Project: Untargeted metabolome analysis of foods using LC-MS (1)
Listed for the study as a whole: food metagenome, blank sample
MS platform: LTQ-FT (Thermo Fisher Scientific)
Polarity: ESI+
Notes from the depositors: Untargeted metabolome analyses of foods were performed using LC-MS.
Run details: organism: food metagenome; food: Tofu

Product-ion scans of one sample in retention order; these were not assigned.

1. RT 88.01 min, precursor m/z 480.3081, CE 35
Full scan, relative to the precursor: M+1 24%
(340.3831 31)
(420.2743 12)
(462.6721 26)
(463.3257 100)

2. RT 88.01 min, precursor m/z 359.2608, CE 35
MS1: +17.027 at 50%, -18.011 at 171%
(251.2128 27)
(265.3207 9)
(315.2932 6)
(341.2795 100)

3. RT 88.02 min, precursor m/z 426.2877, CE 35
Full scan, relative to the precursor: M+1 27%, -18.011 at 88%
(164.9190 17)
(166.1696 14)
(188.1106 20)
(269.7277 6)
(295.0903 9)
(299.2340 24)
(324.3981 36)
(337.3393 31)
(352.3388 11)
(364.9450 19)
(367.4485 12)
(376.8946 17)
(378.1012 10)
(381.1785 11)
(395.3684 24)
(408.0170 100)
(408.8622 7)
(409.7032 34)

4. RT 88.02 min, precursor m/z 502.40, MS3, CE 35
(181.4397 5)
(251.2790 5)
(319.4410 7)
(443.3096 100)

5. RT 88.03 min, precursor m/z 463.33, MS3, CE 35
(247.8050 35)
(266.1277 7)
(280.6425 21)
(309.4645 36)
(334.1290 15)
(420.3839 100)
(445.3676 31)

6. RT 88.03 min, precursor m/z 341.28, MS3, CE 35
(134.9209 67)
(215.0591 87)
(233.2391 97)
(247.0868 54)
(257.0925 24)
(278.7824 40)
(323.2844 100)

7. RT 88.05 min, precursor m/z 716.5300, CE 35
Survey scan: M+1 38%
(252.8392 29)
(348.1191 14)
(382.3116 17)
(405.2387 12)
(456.1599 16)
(536.3683 25)
(551.5918 25)
(559.4608 16)
(563.4968 27)
(574.4987 17)
(575.5658 51)
(605.2256 27)
(611.3381 39)
(613.4142 12)
(645.4189 47)
(656.2248 17)
(663.4894 22)
(680.9303 55)
(681.6511 13)
(697.3400 14)
(698.6245 100)
(699.3882 82)

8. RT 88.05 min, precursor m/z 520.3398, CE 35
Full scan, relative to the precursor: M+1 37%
(184.0791 11)
(502.3949 100)

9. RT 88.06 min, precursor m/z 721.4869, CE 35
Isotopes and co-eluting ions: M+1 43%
(321.2559 7)
(335.3314 29)
(353.1374 53)
(368.7021 13)
(374.2527 5)
(391.2379 67)
(391.9500 11)
(409.3043 100)
(410.4107 14)
(529.8495 9)
(554.4167 19)
(563.6905 6)
(564.3958 6)
(581.4295 6)
(592.2655 6)
(595.4467 17)
(607.6812 25)
(621.6109 68)
(622.4391 9)
(677.6843 8)
(703.7289 28)

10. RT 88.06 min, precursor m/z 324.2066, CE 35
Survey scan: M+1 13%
(268.1534 100)

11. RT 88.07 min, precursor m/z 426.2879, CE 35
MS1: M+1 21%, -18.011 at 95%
(133.0121 15)
(156.8745 5)
(173.0686 13)
(173.9083 26)
(174.9585 15)
(184.9574 14)
(195.8506 24)
(204.9052 8)
(289.3312 14)
(305.3772 26)
(307.9775 10)
(314.3542 6)
(351.2646 17)
(355.4013 20)
(388.1495 10)
(391.2491 13)
(408.2348 100)
(409.2004 42)
(409.8974 49)

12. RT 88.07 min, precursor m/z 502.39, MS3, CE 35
(297.1414 4)
(443.3413 100)
(466.5435 8)

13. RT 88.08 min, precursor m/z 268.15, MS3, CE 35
(212.0816 100)
(252.2188 6)

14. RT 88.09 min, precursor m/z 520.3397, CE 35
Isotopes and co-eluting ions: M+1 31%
(184.0506 19)
(502.5129 100)

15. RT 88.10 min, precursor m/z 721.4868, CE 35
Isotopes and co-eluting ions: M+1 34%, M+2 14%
(335.3420 100)
(336.2674 8)
(351.3934 7)
(353.2288 73)
(354.3681 27)
(368.1767 15)
(391.3275 82)
(409.3342 62)
(481.3364 7)
(563.4733 22)
(565.5207 12)
(575.7548 10)
(581.6638 53)
(582.5835 15)
(595.6117 20)
(596.5261 10)
(607.4572 68)
(621.4969 47)
(622.5309 20)
(634.6650 6)
(703.1316 51)
(704.1428 13)

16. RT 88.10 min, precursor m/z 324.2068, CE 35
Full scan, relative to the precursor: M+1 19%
(268.1035 100)

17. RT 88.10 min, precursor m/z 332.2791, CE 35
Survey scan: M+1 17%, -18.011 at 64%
(154.9837 12)
(178.9447 18)
(179.9749 8)
(182.9905 14)
(199.0304 12)
(204.0388 13)
(206.8225 9)
(208.9626 11)
(211.0471 8)
(219.2161 12)
(225.1525 16)
(239.1215 13)
(255.3226 11)
(279.1632 33)
(282.9862 11)
(296.3537 11)
(297.2717 18)
(300.9048 17)
(303.0823 9)
(313.1921 8)
(314.2365 31)
(314.9795 100)

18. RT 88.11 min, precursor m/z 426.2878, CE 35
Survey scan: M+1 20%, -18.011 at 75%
(138.0829 50)
(257.2462 11)
(332.2060 19)
(337.3849 18)
(391.2797 61)
(398.2677 17)
(404.0909 10)
(407.8063 66)
(408.7302 100)
(409.6511 20)

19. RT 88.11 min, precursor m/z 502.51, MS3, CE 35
(443.3311 100)

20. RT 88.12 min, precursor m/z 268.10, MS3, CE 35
(212.1186 100)
(252.1787 7)

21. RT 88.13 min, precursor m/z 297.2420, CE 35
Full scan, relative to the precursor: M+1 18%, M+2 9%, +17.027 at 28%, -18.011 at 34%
(197.0524 5)
(239.0812 6)
(279.1651 100)

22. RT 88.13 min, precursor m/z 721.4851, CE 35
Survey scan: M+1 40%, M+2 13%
(335.4106 84)
(353.2471 76)
(391.4349 100)
(409.3998 68)
(435.2537 8)
(549.5028 9)
(563.4796 22)
(574.6066 10)
(581.5373 44)
(582.3748 13)
(595.5073 19)
(596.4796 10)
(607.6790 41)
(609.6233 8)
(621.4560 75)
(622.8446 18)
(635.3790 12)
(637.7348 28)
(650.6925 15)
(660.7024 14)
(674.9816 7)
(703.5928 11)

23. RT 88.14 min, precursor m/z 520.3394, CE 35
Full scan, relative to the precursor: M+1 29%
(466.4942 5)
(484.3613 16)
(493.1659 12)
(502.2290 27)
(503.4418 100)
(505.0001 15)

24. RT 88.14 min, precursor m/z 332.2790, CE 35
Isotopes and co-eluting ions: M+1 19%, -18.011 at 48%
(122.9880 66)
(146.9135 26)
(198.1084 41)
(210.8686 23)
(227.0525 96)
(279.0680 100)
(301.8761 50)
(315.3447 12)

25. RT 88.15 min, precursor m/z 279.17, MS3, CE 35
(94.9711 9)
(109.0170 9)
(135.1414 10)
(137.0362 25)
(138.9599 8)
(145.1781 7)
(149.0461 14)
(151.0085 7)
(161.1562 10)
(163.2399 7)
(165.2530 9)
(169.1062 13)
(177.2319 10)
(181.1526 8)
(182.9872 15)
(193.0701 11)
(202.6456 8)
(203.2527 15)
(221.1234 19)
(237.1816 10)
(243.2814 17)
(261.2596 100)

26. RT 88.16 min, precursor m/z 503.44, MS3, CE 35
(298.6264 15)
(316.0225 21)
(444.0489 100)

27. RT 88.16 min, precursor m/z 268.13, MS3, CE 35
(212.0881 100)
(252.1890 7)

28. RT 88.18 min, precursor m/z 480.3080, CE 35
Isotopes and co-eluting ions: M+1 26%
(339.3181 39)
(419.1339 8)
(462.2755 100)

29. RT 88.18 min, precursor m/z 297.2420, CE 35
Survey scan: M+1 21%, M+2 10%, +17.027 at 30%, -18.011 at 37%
(210.9622 5)
(239.2161 8)
(261.2361 5)
(279.2417 100)

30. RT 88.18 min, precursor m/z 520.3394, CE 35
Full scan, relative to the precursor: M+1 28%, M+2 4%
(184.0561 25)
(502.3736 100)
(503.5106 83)
